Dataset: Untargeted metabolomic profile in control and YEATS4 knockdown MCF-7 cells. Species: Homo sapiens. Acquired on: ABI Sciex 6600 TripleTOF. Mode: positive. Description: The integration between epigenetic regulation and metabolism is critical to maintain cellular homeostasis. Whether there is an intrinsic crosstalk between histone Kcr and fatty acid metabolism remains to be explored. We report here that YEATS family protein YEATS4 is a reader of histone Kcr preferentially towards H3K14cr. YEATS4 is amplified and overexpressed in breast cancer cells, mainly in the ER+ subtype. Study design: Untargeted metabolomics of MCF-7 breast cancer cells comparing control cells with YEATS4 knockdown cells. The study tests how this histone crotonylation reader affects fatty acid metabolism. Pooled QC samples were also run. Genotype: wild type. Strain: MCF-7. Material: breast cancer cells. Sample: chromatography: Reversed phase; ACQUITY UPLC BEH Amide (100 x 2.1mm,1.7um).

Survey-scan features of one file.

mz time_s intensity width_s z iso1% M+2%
751.051 130 2.6e3 3 - - -
1130.352 130 2.2e3 4 - - -
1117.347 130 2.2e3 3 2 78 -
298.358 130 1.9e3 8 - - -
743.061 130 1.9e3 4 - - -
803.586 130 1.7e3 4 - - -
1116.346 130 1.4e3 3 - - -
650.464 131 4.4e3 6 1 40 -
385.768 131 2.1e3 6 - - -
329.018 131 1.9e3 44 - - -
284.341 131 1.7e3 6 - - -
652.438 131 1.6e3 11 1 45 -
316.297 131 1.5e3 6 - - -
712.521 131 5.6e3 4 1 39 -
648.449 131 3.2e3 5 1 53 -
258.288 131 1.9e3 4 - - -
725.520 131 1.5e3 7 - - -
1103.342 131 1.4e3 2 - - -
742.510 132 1.4e4 2 - - -
738.047 132 3.8e3 3 - - -
256.309 132 3.5e3 8 1 22 -
212.128 132 3.3e3 6 - - -
274.285 132 2.0e3 14 - - -
826.631 132 1.9e3 4 - - -
824.616 132 1.8e3 7 - - -
818.624 132 1.8e3 3 - - -
793.603 132 1.5e3 5 - - -
1089.312 132 1.4e3 3 - - -
211.126 133 7.8e3 7 - - -
722.561 133 6.6e3 8 1 50 -
724.531 133 4.8e3 3 - - -
132.085 133 3.5e3 6 - - -
575.526 133 3.2e3 4 1 41 26
751.596 133 2.5e3 3 - - -
118.068 133 2.1e3 19 - - -
796.577 133 2.0e3 8 - - -
147.085 133 1.5e3 35 - - -
539.298 133 1.5e3 4 - - -
811.515 133 1.5e3 4 - - -
195.130 133 1.5e3 6 - - -
385.288 133 6.3e3 4 1 32 -
557.310 133 3.6e3 4 1 53 -
547.494 133 3.3e3 3 - - -
173.076 133 2.3e3 41 - - -
579.289 133 1.9e3 5 - - -
358.746 133 1.3e3 4 - - -
263.094 134 9.7e3 9 1 22 -
664.518 134 5.6e3 4 1 47 17
328.223 134 4.8e3 8 1 28 -
698.504 134 4.5e3 3 1 52 -
710.505 134 4.0e3 6 1 52 -
674.504 134 3.9e3 3 1 38 -
790.591 134 3.3e3 4 1 47 -
157.081 134 3.1e3 20 - - -
206.096 134 1.7e3 43 - - -
387.301 134 1.5e3 4 - - -
235.126 135 4.1e3 5 - - -
510.473 135 3.3e3 7 1 38 -
158.065 135 3.2e3 17 - - -
309.140 135 3.1e3 5 - - -
530.442 135 3.0e3 5 1 41 -
622.434 135 2.2e3 8 1 49 -
204.094 135 2.1e3 5 - - -
265.115 135 1.7e3 17 - - -
532.463 135 1.4e3 7 - - -
662.505 135 6.3e3 4 - - -
186.228 135 5.4e3 4 - - -
235.129 135 4.1e3 7 - - -
74.062 135 4.1e3 36 - - -
236.086 135 2.9e3 9 - - -
273.102 135 2.2e3 5 - - -
166.092 135 1.9e3 7 - - -
146.064 135 1.8e3 19 - - -
672.486 135 1.7e3 3 - - -
800.611 135 1.5e3 10 1 75 -
180.093 135 1.5e3 5 - - -
151.063 135 1.4e3 17 - - -
170.076 135 1.4e3 9 - - -
511.323 136 3.8e3 6 1 32 -
130.069 137 1.2e4 19 - - -
266.099 137 1.0e4 16 1 14 -
533.308 137 6.6e3 4 1 31 8
175.092 137 6.4e3 17 1 13 -
244.273 137 5.1e3 4 1 14 -
511.326 137 4.8e3 6 1 25 -
493.313 137 2.5e3 5 1 36 -
504.424 137 2.5e3 8 1 36 -
549.278 137 1.7e3 4 - - -
475.301 137 1.6e3 4 - - -
502.410 137 1.3e4 5 1 33 -
482.438 137 2.8e3 7 1 34 -
798.593 137 2.2e3 10 1 54 -
281.109 137 1.9e3 13 - - -
127.054 137 1.9e3 5 - - -
221.100 137 1.6e3 19 - - -
612.208 137 1.4e3 27 - - -
812.614 137 1.3e3 3 1 46 -
776.614 138 1.0e4 4 1 43 -
318.313 138 8.3e3 4 1 22 -
774.599 138 5.1e3 4 1 44 -
